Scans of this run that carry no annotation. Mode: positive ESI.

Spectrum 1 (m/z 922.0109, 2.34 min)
(922.0060 1000); (301.0723 508); (644.0004 46); (185.0440 43); (789.9919 43); (199.0712 38); (202.0521 38); (649.1167 36); (546.9901 35); (682.0845 35); (342.0945 34); (448.9436 33); (386.9545 31); (301.1340 30); (623.8563 30); (321.0764 29); (678.0531 29)

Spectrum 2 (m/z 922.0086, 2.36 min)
(922.0084 1000); (301.0777 432); (302.0721 91); (303.0690 60); (622.0251 55); (564.4584 49); (185.0384 42); (453.9567 38); (677.9697 37); (362.0127 35); (565.9591 35); (644.0062 34); (301.1271 34); (789.9627 34); (227.1277 33); (444.8570 33); (378.9496 32); (167.0644 30); (590.2621 30); (205.0814 29)

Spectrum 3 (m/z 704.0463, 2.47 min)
(644.0118 1000); (602.0336 171); (645.0251 135); (582.0090 97); (428.9946 85); (562.0011 79); (622.0366 64); (323.0613 60); (384.0457 55); (435.9827 55); (685.9907 54); (557.0152 53); (186.9708 52); (555.9344 50); (450.9407 49); (478.9852 49); (285.0103 48); (161.0147 46); (365.2851 45); (529.0505 45)

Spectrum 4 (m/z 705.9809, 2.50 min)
(644.0116 1000); (602.0242 354); (705.9806 290); (645.0082 163); (622.0265 151); (455.9844 81); (140.0737 77); (470.9768 77); (270.9496 74); (657.9748 56); (226.0472 55); (361.9813 55); (201.0056 54); (190.0528 52); (334.0102 51); (562.0070 51); (665.2375 51); (406.9265 49); (703.9901 49); (686.0251 48); (300.9038 46); (299.0418 45)

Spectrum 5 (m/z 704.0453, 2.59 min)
(644.0073 1000); (645.0248 117); (602.0286 110); (677.9865 77); (581.9986 73); (637.9592 72); (474.0816 64); (556.0040 64); (540.2005 56); (686.0003 56); (686.9984 54); (532.1943 52); (309.1054 51); (280.9174 49)

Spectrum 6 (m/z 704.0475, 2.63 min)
(644.0098 1000); (602.0204 230); (617.9510 101); (582.0071 97); (359.0323 81); (335.1004 80); (646.0312 70); (622.0371 66); (360.0488 63); (405.8392 53); (432.9730 53); (535.7296 51); (683.9926 51); (697.9791 50); (440.1772 49); (645.0078 48); (492.9434 47); (539.9971 47); (343.1942 45); (520.0020 45); (536.8735 44); (566.9990 44)

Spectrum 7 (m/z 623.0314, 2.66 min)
(540.0054 1000); (623.0311 865); (477.9888 383); (558.0166 318); (475.9930 218); (393.9705 203); (455.9866 200); (413.9770 144); (415.9713 139); (331.9536 118); (541.0078 105); (351.9592 96); (457.9851 68); (289.9416 68); (353.9557 56); (287.9470 53); (478.9894 47); (559.0196 41); (291.9374 41); (269.9367 40)

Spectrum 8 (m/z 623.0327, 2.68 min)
(540.0057 1000); (623.0312 930); (477.9893 383); (558.0159 363); (393.9701 241); (475.9940 225); (455.9874 197); (413.9764 145); (415.9736 126); (331.9541 118); (541.0081 110); (351.9594 100); (457.9840 73); (289.9440 70); (373.9637 53); (333.9484 45); (269.9371 43); (478.9850 43); (287.9474 42); (353.9574 42)

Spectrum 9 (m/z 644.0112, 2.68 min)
(644.0154 1000); (602.0273 471); (603.0144 107); (549.7505 86); (271.1096 79); (435.9763 76); (388.9680 74); (455.9758 67); (539.9904 67); (564.1660 67); (637.9865 63); (562.0197 61); (306.9384 60); (331.2324 60); (373.9715 60); (212.0228 54); (448.0078 54); (310.9860 53); (641.5056 53); (270.9803 52); (336.1162 52); (466.9113 52)

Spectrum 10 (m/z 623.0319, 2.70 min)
(540.0056 1000); (623.0306 936); (477.9887 384); (558.0164 355); (393.9707 232); (475.9940 217); (455.9860 213); (413.9758 151); (415.9716 145); (331.9537 129); (541.0078 126); (351.9609 83); (457.9828 73); (289.9431 71); (353.9553 55); (287.9473 53); (373.9629 50); (291.9398 49); (269.9377 42); (290.9275 40); (395.9677 40)

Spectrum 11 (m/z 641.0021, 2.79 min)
(602.0225 1000); (603.0112 249); (582.0249 120); (264.0964 110); (598.2688 106); (355.0121 99); (526.0203 99); (274.9999 93); (101.9658 91); (279.1384 90); (520.0037 90); (287.0031 89); (396.0892 89); (162.0499 86); (289.0091 86); (477.9675 86); (307.2190 84); (344.0266 83); (617.9751 83); (516.1156 80); (360.2400 76)

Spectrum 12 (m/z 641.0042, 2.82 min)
(602.0254 1000); (622.0222 126); (519.9962 121); (161.1469 107); (623.0045 101); (641.0044 100); (603.0213 99); (371.0218 96); (368.8857 92); (530.0607 92); (582.0274 91); (288.0203 89); (353.0766 86); (402.9709 83); (415.2632 82); (518.0036 75); (384.9829 74); (430.8159 71); (539.0341 70)

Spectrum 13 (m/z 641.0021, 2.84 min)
(602.0244 1000); (540.0099 201); (603.0299 181); (582.0110 171); (641.0114 167); (415.9680 120); (595.2416 91); (331.9708 87); (517.9950 87); (181.0118 84); (576.7834 84); (358.9386 82); (462.8076 77); (467.1058 77); (415.2481 76); (381.0770 75); (310.9979 73); (420.9960 73); (157.0116 72); (472.2326 72)

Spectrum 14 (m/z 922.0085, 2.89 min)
(922.0092 1000); (789.9863 100); (622.0348 82); (301.1501 48); (346.9787 43); (428.0222 42); (721.8493 41); (662.2509 40); (534.3755 38); (299.1504 37); (474.7655 37); (215.9944 36); (296.9781 36); (697.9849 35)

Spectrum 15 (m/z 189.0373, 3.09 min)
(169.0343 1000); (167.0521 180); (133.0150 121); (151.0197 119); (149.0415 67); (170.0350 65); (142.1595 53); (115.0042 52); (168.0506 50); (150.0457 41); (172.1334 41)

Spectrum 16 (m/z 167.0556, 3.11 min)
(151.0224 1000); (133.0136 560); (103.0539 453); (120.0827 389); (120.9782 317); (167.0522 256); (140.9864 169); (136.0801 166); (112.0245 164)

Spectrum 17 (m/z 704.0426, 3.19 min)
(644.0140 1000); (602.0208 141); (361.0197 125); (229.0696 78); (645.0214 76); (329.9413 70); (456.0252 69); (622.0429 69); (196.8654 66); (540.0172 66); (330.0851 63); (639.9740 63); (282.8360 62); (646.0135 62); (355.0630 57); (458.9809 56); (499.9920 56); (271.1570 55); (326.2362 55); (357.0644 54); (425.0008 54)

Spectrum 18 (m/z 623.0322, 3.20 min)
(540.0067 1000); (623.0328 878); (477.9892 410); (558.0172 321); (475.9944 245); (393.9715 204); (455.9875 199); (413.9772 145); (415.9727 145); (541.0088 125); (331.9539 111); (351.9598 101); (289.9430 70); (457.9844 62); (559.0205 47); (353.9545 46); (478.9894 45); (291.9390 44); (287.9472 43); (373.9628 43)

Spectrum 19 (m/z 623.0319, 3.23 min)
(540.0062 1000); (623.0319 863); (477.9885 417); (558.0154 367); (475.9943 239); (393.9708 239); (455.9866 196); (413.9767 166); (415.9724 148); (331.9546 135); (541.0082 104); (351.9586 95); (289.9421 92); (457.9842 55); (373.9644 52); (395.9676 47); (333.9492 47); (269.9356 44); (290.9269 43); (287.9459 42)

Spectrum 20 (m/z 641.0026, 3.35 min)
(602.0277 1000); (603.0186 233); (582.0168 217); (540.0060 168); (599.9725 139); (452.8871 132); (622.0206 120); (327.1073 116); (541.3663 113); (257.0662 108); (258.1872 104); (464.9955 102); (328.9060 99); (562.9911 97); (375.0111 93); (476.8458 93)

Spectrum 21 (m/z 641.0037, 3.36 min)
(602.0237 1000); (603.0201 187); (518.0134 94); (622.0195 93); (641.0091 88); (540.0303 81); (342.9907 73); (335.1919 61); (237.0703 57); (624.0508 55); (435.9902 53); (539.0002 53); (228.0175 52); (368.1481 51); (494.0349 51); (537.1277 51); (282.9348 49)

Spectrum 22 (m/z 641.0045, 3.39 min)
(602.0236 1000); (641.0076 250); (603.0189 149); (604.0491 145); (581.9968 138); (540.0046 123); (622.0234 121); (518.0037 120); (213.1244 107); (272.0886 107); (239.0293 105); (526.0370 96); (562.0189 91); (265.1435 89); (402.9567 86); (501.0410 85); (542.0029 84); (105.9807 82); (307.9793 82); (453.2145 81); (268.0932 79); (384.7295 79)

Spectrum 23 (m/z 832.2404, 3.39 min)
(355.0687 1000); (239.0968 709); (299.0597 649); (356.0750 510); (225.0396 352); (359.0282 336); (373.0756 313); (429.0962 278); (300.0680 176); (358.0726 176); (418.9951 167); (415.0378 164); (416.0340 148); (211.1019 146); (281.0507 145); (240.0954 141); (301.0649 141); (369.1272 129); (167.0541 124); (295.1026 111); (303.0156 109); (226.0452 108)

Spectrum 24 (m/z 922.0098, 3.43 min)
(922.0078 1000); (644.0206 137); (300.1443 64); (445.1237 60); (406.9306 60); (451.9654 56); (653.7526 56); (140.8993 54); (265.9461 51); (372.9679 51); (639.0831 51); (526.7551 50); (219.0188 46); (552.8524 45); (743.3253 44); (769.9626 44)

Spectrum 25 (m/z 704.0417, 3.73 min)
(644.0077 1000); (602.0150 171); (645.0068 95); (224.0547 85); (105.0695 82); (364.9718 76); (370.0076 76); (622.0138 76); (506.8850 75); (332.9498 72); (419.1229 72); (363.9814 63); (448.8727 62); (499.9418 60); (354.9121 58); (365.1496 58); (375.9663 57); (418.9977 57); (603.0280 57); (603.6523 57); (665.9791 56); (167.0560 55)

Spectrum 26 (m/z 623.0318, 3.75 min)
(540.0054 1000); (623.0318 891); (477.9894 387); (558.0169 336); (475.9929 225); (393.9708 221); (455.9875 182); (415.9718 138); (413.9772 136); (331.9545 116); (541.0090 103); (351.9608 77); (457.9848 66); (289.9427 64); (478.9870 50); (395.9677 48); (287.9484 47); (353.9553 45); (290.9273 42); (269.9375 41); (559.0197 40)

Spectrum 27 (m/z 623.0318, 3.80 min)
(540.0063 1000); (623.0323 937); (477.9901 369); (558.0171 349); (475.9932 237); (393.9715 232); (455.9871 195); (413.9765 144); (415.9726 136); (331.9533 122); (541.0098 107); (351.9607 87); (289.9442 79); (457.9832 59); (478.9893 46); (353.9544 46); (290.9270 42); (329.9587 41); (287.9480 40); (373.9644 40)

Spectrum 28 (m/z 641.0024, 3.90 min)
(602.0176 1000); (641.0081 125); (175.0358 92); (603.0280 90); (540.0035 88); (129.1075 86); (229.1470 76); (174.9922 75); (249.9980 73); (570.0505 71); (263.0505 70); (518.9741 70); (167.9955 63); (337.0488 62); (538.0369 59); (199.1465 58); (287.0639 58)

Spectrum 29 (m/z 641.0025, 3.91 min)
(602.0259 1000); (603.0267 147); (518.0037 102); (562.0073 83); (153.0589 73); (444.8335 73); (249.0259 68); (555.0026 67); (329.0539 64); (582.0297 63); (104.0704 61); (404.8862 61); (268.9665 57); (352.0320 56); (388.0006 56); (410.2640 56); (480.0030 56); (585.3331 56); (388.8929 55); (336.2015 54)

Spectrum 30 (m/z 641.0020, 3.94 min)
(602.0219 1000); (603.0280 166); (640.9991 158); (393.9641 135); (639.3641 101); (253.0103 90); (519.9923 90); (488.1926 87); (325.7970 83); (387.2589 82); (449.0456 81); (553.4342 81); (230.9640 80); (411.1426 77); (482.8445 76); (603.1002 75); (256.9469 70); (275.8848 70); (452.1342 68); (478.1097 67)

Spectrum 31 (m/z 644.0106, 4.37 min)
(644.0079 1000); (602.0209 553); (639.9731 106); (582.0009 103); (603.0228 89); (500.8612 70); (413.4026 66); (389.9819 65); (421.0078 65); (390.0641 64); (299.0119 63); (388.9683 63); (109.1022 60); (135.0084 60); (577.3392 60); (155.1156 59); (259.1413 59); (287.9449 58); (395.0855 56); (542.0057 56); (266.9991 55); (513.0227 55)

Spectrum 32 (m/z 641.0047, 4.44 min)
(602.0184 1000); (603.0172 264); (240.9737 138); (583.0270 125); (621.0496 116); (332.9904 113); (333.1584 113); (482.8192 105); (303.1321 103); (512.9941 103); (328.8415 102); (369.0051 98); (381.1449 98)

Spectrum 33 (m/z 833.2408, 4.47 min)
(355.0724 1000); (239.0937 560); (299.0634 508); (167.0554 418); (225.0428 381); (301.0598 352); (356.0683 251); (357.0744 230); (240.0902 164); (429.0875 161); (300.0597 154); (373.0764 144); (360.0274 141); (361.0228 132); (359.0347 128); (415.0357 116); (419.9911 116); (241.0987 105); (149.0490 102); (418.9894 90); (146.0557 82); (344.9714 82)

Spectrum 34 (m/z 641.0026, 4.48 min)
(602.0222 1000); (641.0034 257); (150.0705 147); (543.8997 145); (540.0095 141); (582.0058 133); (604.0229 117); (140.0700 116); (518.0065 116); (221.0420 114); (374.9772 114); (107.9692 107); (626.2424 98); (422.8873 97); (239.1272 95); (265.9420 95); (527.0083 95); (572.8888 95); (145.0076 91); (581.9591 91)

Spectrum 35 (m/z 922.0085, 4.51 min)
(922.0097 1000); (622.0311 85); (677.9727 76); (301.1420 71); (243.8899 59); (460.7813 58); (256.9747 55); (342.1738 55); (346.9922 54); (644.0104 51); (899.0676 51); (540.8784 45)

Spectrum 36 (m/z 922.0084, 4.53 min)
(922.0143 1000); (301.1491 110); (804.0385 95); (234.8848 79); (315.1236 69); (198.9700 67); (169.9857 66); (457.7132 63); (219.0201 60); (495.0100 59); (169.0462 58); (571.8384 58); (249.1735 55); (433.0907 55); (185.0295 54); (249.9964 54); (204.8658 53); (836.8990 53)

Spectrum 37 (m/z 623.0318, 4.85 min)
(540.0071 1000); (623.0326 938); (477.9903 384); (558.0174 324); (475.9946 218); (393.9711 218); (455.9880 211); (413.9771 141); (541.0107 121); (415.9730 117); (331.9545 106); (351.9608 99); (289.9438 71); (457.9850 61); (353.9552 57); (478.9911 46); (287.9479 46); (291.9402 40)

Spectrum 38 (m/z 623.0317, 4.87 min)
(540.0062 1000); (623.0328 932); (477.9897 399); (558.0176 317); (393.9704 227); (475.9940 212); (455.9876 199); (413.9768 135); (415.9733 132); (331.9544 130); (541.0099 117); (351.9623 93); (457.9832 73); (289.9431 56); (290.9292 50); (395.9682 48); (269.9370 47); (353.9574 46); (478.9913 46); (373.9655 43); (287.9468 41)

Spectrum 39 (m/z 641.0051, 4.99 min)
(602.0206 1000); (641.0143 307); (539.9980 199); (542.0255 191); (603.0132 163); (308.9807 158); (503.0783 158)

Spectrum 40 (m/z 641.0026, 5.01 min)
(602.0251 1000); (603.0266 182); (582.0201 169); (539.1083 163); (221.1362 152); (566.9925 152); (223.1295 150); (270.2449 146); (361.2091 146); (257.9676 144); (390.0235 135); (173.0098 127); (149.0165 125); (540.8422 125); (226.0334 123); (622.0262 120); (456.9083 118); (261.0112 114); (194.9833 112)

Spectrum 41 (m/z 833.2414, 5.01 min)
(355.0677 1000); (299.0602 827); (239.0949 560); (359.0246 304); (356.0691 283); (225.0440 208); (415.0336 200); (419.0053 192); (301.0618 146); (281.0454 124); (167.0528 101); (577.1297 99); (465.2011 97); (241.0913 94); (360.0259 91); (374.0830 91); (373.0786 85); (416.0249 84); (344.9678 83); (429.0947 82); (222.0780 81); (240.0986 77)

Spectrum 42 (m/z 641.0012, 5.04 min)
(602.0238 1000); (465.0533 131); (477.9722 123); (603.0228 107); (122.0413 102); (393.9782 96); (641.0009 96); (173.0217 95); (223.0973 89); (558.0248 84); (176.0624 80); (290.8841 80); (619.9487 80)

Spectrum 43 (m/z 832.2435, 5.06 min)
(355.0715 1000); (239.0934 480); (299.0624 354); (415.0390 254); (300.0636 187); (373.0748 155); (359.0316 145); (357.0664 137); (225.0428 131); (355.0276 128); (167.0544 127); (416.0318 124); (356.0793 122); (417.0362 109); (240.0901 99); (285.0114 88); (377.1048 86); (829.0276 85); (360.0230 79); (281.0600 77); (375.0899 63); (166.9552 62)

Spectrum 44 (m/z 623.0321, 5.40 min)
(540.0057 1000); (623.0312 962); (477.9888 425); (558.0156 370); (393.9704 244); (475.9932 221); (455.9873 210); (415.9726 169); (413.9764 156); (331.9527 124); (541.0092 115); (351.9584 101); (289.9419 70); (457.9820 58); (478.9922 56); (333.9496 50); (353.9572 48); (373.9659 47); (395.9653 45); (329.9593 45); (391.9741 44); (290.9272 41)

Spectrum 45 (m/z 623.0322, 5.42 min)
(540.0059 1000); (623.0319 882); (477.9896 407); (558.0153 350); (475.9945 233); (393.9706 227); (455.9871 202); (413.9772 160); (415.9723 135); (541.0086 128); (351.9606 98); (331.9538 94); (289.9420 76); (457.9833 68); (373.9623 52); (353.9518 48); (559.0211 46); (333.9496 46); (395.9670 46); (287.9478 43); (290.9283 42)

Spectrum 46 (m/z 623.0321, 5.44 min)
(540.0053 1000); (623.0315 840); (477.9890 403); (558.0165 353); (475.9935 261); (393.9706 240); (455.9875 195); (413.9773 156); (415.9723 142); (541.0082 128); (331.9532 125); (351.9601 93); (457.9840 75); (289.9426 64); (287.9474 54); (291.9394 49); (290.9265 49); (353.9570 48); (478.9884 47); (395.9662 46); (373.9648 44); (269.9358 44)

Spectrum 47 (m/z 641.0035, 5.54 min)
(602.0276 1000); (622.0364 552); (264.0052 328); (520.0049 288); (366.9445 284); (467.2093 260); (414.0714 256); (603.0099 256); (215.1358 248); (248.1455 236); (219.0017 232); (113.0561 216); (377.0011 216); (248.9729 212)

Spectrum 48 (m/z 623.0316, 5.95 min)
(540.0056 1000); (623.0314 932); (477.9887 394); (558.0154 341); (393.9698 228); (475.9924 212); (455.9870 203); (415.9725 143); (413.9762 142); (331.9533 116); (541.0090 116); (351.9614 92); (289.9433 67); (457.9835 56); (291.9379 56); (559.0187 47); (353.9551 44); (395.9661 42); (269.9359 40)

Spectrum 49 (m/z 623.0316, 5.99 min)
(540.0073 1000); (623.0325 837); (477.9904 387); (558.0179 358); (475.9952 251); (393.9707 232); (455.9885 197); (413.9788 165); (331.9553 129); (415.9736 128); (541.0092 111); (351.9599 104); (289.9438 85); (457.9835 76); (373.9652 60); (290.9257 56); (478.9889 48); (287.9486 46); (559.0222 44); (391.9748 42); (333.9522 41)

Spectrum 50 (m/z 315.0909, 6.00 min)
(299.0625 1000); (283.0320 734); (281.0479 348); (267.0022 292); (225.0467 271); (300.0581 255); (268.9758 197); (284.0275 183); (149.0603 154); (285.0197 121); (267.9960 118); (301.0646 116); (226.0430 102); (247.0084 87); (192.9828 73); (223.0605 73); (131.0817 73); (198.0293 70); (177.9854 66); (194.9747 65); (265.0186 63); (203.0576 62)

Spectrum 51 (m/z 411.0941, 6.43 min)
(411.0933 1000); (155.0117 110); (225.0518 73); (331.2267 71); (227.0253 54); (301.0562 53); (318.0149 52); (146.0515 49); (131.0006 48); (161.0092 47); (192.0692 46); (128.0683 43); (181.9738 43); (240.9159 43); (283.0424 39); (136.0651 38)

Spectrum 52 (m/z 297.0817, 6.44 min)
(283.0303 1000); (266.9991 477); (225.0421 290); (284.0328 284); (281.0498 259); (265.0222 150); (285.0276 141); (267.9964 95); (227.0217 65); (282.0539 64); (226.0413 57); (268.9818 53); (248.9893 44)

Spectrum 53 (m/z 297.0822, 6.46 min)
(283.0305 1000); (267.0010 484); (225.0428 332); (284.0313 160); (285.0287 157); (281.0511 148); (265.0172 138); (268.0004 131); (248.9834 55); (282.0522 50)

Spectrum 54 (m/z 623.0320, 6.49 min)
(540.0058 1000); (623.0327 838); (477.9885 382); (558.0159 348); (475.9935 243); (393.9706 238); (455.9872 218); (413.9766 168); (415.9727 144); (331.9543 134); (541.0089 113); (351.9603 86); (289.9433 81); (457.9825 64); (269.9359 53); (373.9653 51); (290.9261 48); (478.9924 48); (353.9553 46); (287.9463 46); (329.9567 44); (291.9379 40)

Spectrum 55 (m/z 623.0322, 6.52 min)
(540.0060 1000); (623.0319 964); (477.9893 393); (558.0170 354); (393.9712 238); (475.9933 235); (455.9875 188); (413.9766 152); (331.9533 147); (415.9730 145); (541.0098 141); (289.9426 79); (351.9598 74); (457.9843 60); (353.9568 54); (478.9894 51); (290.9280 47); (559.0178 46); (287.9482 44); (373.9626 43); (291.9383 42); (333.9519 42)

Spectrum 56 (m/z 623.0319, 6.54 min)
(540.0054 1000); (623.0306 880); (477.9876 382); (558.0152 340); (393.9697 220); (475.9933 218); (455.9857 199); (413.9756 146); (415.9730 142); (331.9531 117); (541.0084 103); (351.9589 92); (289.9420 74); (457.9832 67); (290.9261 52); (353.9556 50); (287.9465 48); (269.9377 44); (395.9684 44); (291.9384 43); (125.9912 43); (329.9583 43)

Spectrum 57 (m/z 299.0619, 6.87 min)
(268.9799 1000); (285.0082 411); (269.9799 243); (286.0071 185); (266.9976 172); (287.0055 110); (299.0610 86); (267.9962 74); (225.0435 69); (250.9687 68); (270.9696 44)

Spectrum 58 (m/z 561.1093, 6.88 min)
(561.1123 1000); (107.0852 70); (185.1301 70); (464.9343 63); (221.9152 57); (264.8921 57); (224.0615 56); (476.0127 56); (281.0627 53); (285.0122 53); (544.0982 53); (164.9426 52); (299.0653 50); (327.2789 49)

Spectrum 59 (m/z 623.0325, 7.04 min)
(540.0059 1000); (623.0316 924); (477.9888 402); (558.0161 329); (475.9940 253); (393.9706 247); (455.9870 198); (413.9763 146); (415.9724 145); (541.0084 137); (331.9542 117); (289.9439 84); (351.9604 83); (457.9830 80); (329.9577 57); (287.9475 51); (395.9649 51); (353.9532 51); (269.9380 48); (478.9843 48); (333.9497 46); (559.0165 46)

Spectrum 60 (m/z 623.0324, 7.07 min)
(540.0069 1000); (623.0322 924); (477.9888 408); (558.0164 355); (475.9939 252); (393.9712 223); (455.9890 210); (413.9787 153); (415.9716 133); (331.9545 115); (541.0081 107); (351.9604 86); (457.9818 75); (353.9564 70); (289.9456 56); (329.9601 55); (287.9480 49); (247.9345 45); (290.9297 43); (373.9642 42); (478.9879 40)

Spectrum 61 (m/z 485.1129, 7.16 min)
(485.1146 1000); (225.0416 333); (299.0616 111); (228.0384 95); (300.0554 90); (301.0583 73); (117.9588 70); (302.0481 70); (251.0774 69); (221.0782 64); (421.7646 62); (155.0015 61); (195.1472 57); (375.0760 56); (389.2171 56); (226.0387 55); (227.0504 53); (303.0204 53); (423.3636 53); (329.1375 52); (189.0964 50); (168.0575 49)

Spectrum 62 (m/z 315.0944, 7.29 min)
(283.0305 1000); (225.0432 767); (266.9988 766); (299.0615 749); (284.0309 318); (300.0614 295); (267.9996 242); (285.0257 205); (226.0439 168); (268.9951 167); (265.0195 163); (301.0582 130); (227.0343 119); (281.0500 109); (248.9890 105); (247.0099 58); (266.0180 53); (229.0042 53); (282.0516 47); (207.0327 46)

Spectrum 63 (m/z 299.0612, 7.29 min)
(299.0611 1000); (283.0307 880); (266.9992 547); (225.0433 352); (284.0310 287); (281.0498 156); (285.0253 148); (268.0000 133); (227.0213 122); (265.0198 109); (282.0520 88); (268.9926 70); (226.0440 68); (248.9889 39)

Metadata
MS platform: maXis
Sample: run type: blank; method: C18 reversed phase LC, maXis Q-TOF, ESI positive
Data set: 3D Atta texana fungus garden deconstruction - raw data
